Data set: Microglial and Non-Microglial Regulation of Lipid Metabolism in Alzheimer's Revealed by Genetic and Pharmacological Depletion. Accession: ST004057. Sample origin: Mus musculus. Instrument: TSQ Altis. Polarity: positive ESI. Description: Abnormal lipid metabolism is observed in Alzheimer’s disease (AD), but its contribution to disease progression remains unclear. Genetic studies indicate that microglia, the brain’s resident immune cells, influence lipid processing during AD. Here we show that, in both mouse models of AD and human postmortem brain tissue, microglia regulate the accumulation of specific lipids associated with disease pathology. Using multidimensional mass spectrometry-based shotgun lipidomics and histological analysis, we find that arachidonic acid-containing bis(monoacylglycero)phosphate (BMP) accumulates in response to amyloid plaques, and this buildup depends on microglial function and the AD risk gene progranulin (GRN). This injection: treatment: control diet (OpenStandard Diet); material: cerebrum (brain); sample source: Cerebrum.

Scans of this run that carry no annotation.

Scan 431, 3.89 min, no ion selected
m/z|norm. int.
432.342|15.8
472.333|3.2
486.311|100.0
487.287|23.0
488.255|7.6
489.333|5.5
508.396|57.5
510.501|14.2
512.583|3.2
514.387|47.1
532.462|91.0
533.120|78.5
533.667|5.9
536.417|4.8
541.337|9.1

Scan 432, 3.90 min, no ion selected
m/z|norm. int.
432.388|38.0
444.167|14.1
487.667|2.5
504.250|2.6
508.411|100.0
509.670|13.3
510.175|7.9
516.335|8.2
531.183|6.5
532.333|4.8
533.511|31.5
536.428|14.3

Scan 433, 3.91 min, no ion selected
m/z|norm. int.
444.417|20.5
453.833|7.2
462.083|18.9
469.000|37.3
470.667|4.7
486.284|9.2
488.417|28.5
489.250|2.3
508.187|100.0
532.253|19.5
565.503|25.5

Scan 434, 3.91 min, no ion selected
m/z|norm. int.
432.384|80.4
433.417|12.2
448.251|41.6
458.418|84.6
460.583|15.6
474.252|70.3
486.194|26.8
487.000|14.3
487.500|13.8
488.420|28.8
489.500|58.2
506.333|87.2
508.250|100.0
509.417|78.0
531.169|49.6
532.417|71.5

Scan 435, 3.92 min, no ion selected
m/z|norm. int.
432.117|100.0
444.667|3.0

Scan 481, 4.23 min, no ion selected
m/z|norm. int.
423.567|34.7
428.667|15.8
432.097|100.0
432.918|27.9
448.584|15.4
454.012|15.8
488.237|30.4
494.335|19.2
495.976|34.6
496.917|16.6
509.614|29.0
523.837|35.2
525.833|18.8
531.547|32.9
532.252|23.0
541.585|19.1
571.251|22.1
579.418|31.5

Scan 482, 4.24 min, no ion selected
m/z|norm. int.
414.583|53.0
415.292|36.4
419.103|50.5
419.872|45.3
431.998|41.1
434.011|44.2
438.250|35.3
444.272|97.7
453.876|50.8
458.120|43.1
470.096|45.0
472.390|60.3
479.250|35.1
498.384|48.1
509.206|100.0
514.918|80.7
553.583|56.7
578.836|36.9

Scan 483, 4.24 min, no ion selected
m/z|norm. int.
411.849|76.8
414.250|34.3
420.200|25.1
432.126|59.9
433.501|32.0
452.084|72.5
458.131|42.5
463.309|52.4
465.501|53.7
473.417|66.9
481.251|35.9
488.182|34.5
508.771|81.2
509.500|58.1
515.084|23.4
532.357|100.0
548.583|35.6
559.417|29.9

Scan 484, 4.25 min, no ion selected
m/z|norm. int.
406.000|26.8
414.417|35.6
416.239|23.0
432.136|96.1
444.417|33.2
451.129|100.0
454.585|34.1
458.486|50.3
460.333|37.9
465.920|21.7
479.417|32.9
486.086|21.2
499.333|45.6
515.128|71.4
522.334|23.7
532.222|45.9
566.594|38.6
591.255|27.2

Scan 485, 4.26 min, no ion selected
m/z|norm. int.
418.253|65.6
432.286|80.6
444.333|46.8
450.167|69.2
451.959|51.7
466.417|41.2
472.669|46.0
486.285|100.0
488.168|67.2
495.334|59.8
515.586|47.5
528.764|46.9
531.113|38.9
532.249|53.5
536.417|42.8
560.167|56.6
572.167|37.8
598.167|44.3

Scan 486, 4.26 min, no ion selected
m/z|norm. int.
406.339|28.7
412.240|23.1
415.912|30.2
419.925|51.7
432.129|100.0
442.250|20.4
443.345|27.9
453.168|32.5
458.083|20.2
463.977|26.2
466.417|30.4
473.417|31.0
490.085|47.1
507.504|46.3
521.420|31.2
532.227|37.7
562.333|23.2
597.502|35.2

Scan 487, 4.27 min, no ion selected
m/z|norm. int.
412.500|39.9
416.001|41.7
419.097|72.7
432.329|41.8
454.111|96.5
464.084|49.8
467.250|53.9
474.417|44.5
479.381|42.3
486.390|59.6
488.392|61.8
496.253|31.3
532.476|81.9
569.250|40.0
580.003|31.6
584.101|63.7
585.418|100.0
594.006|53.4
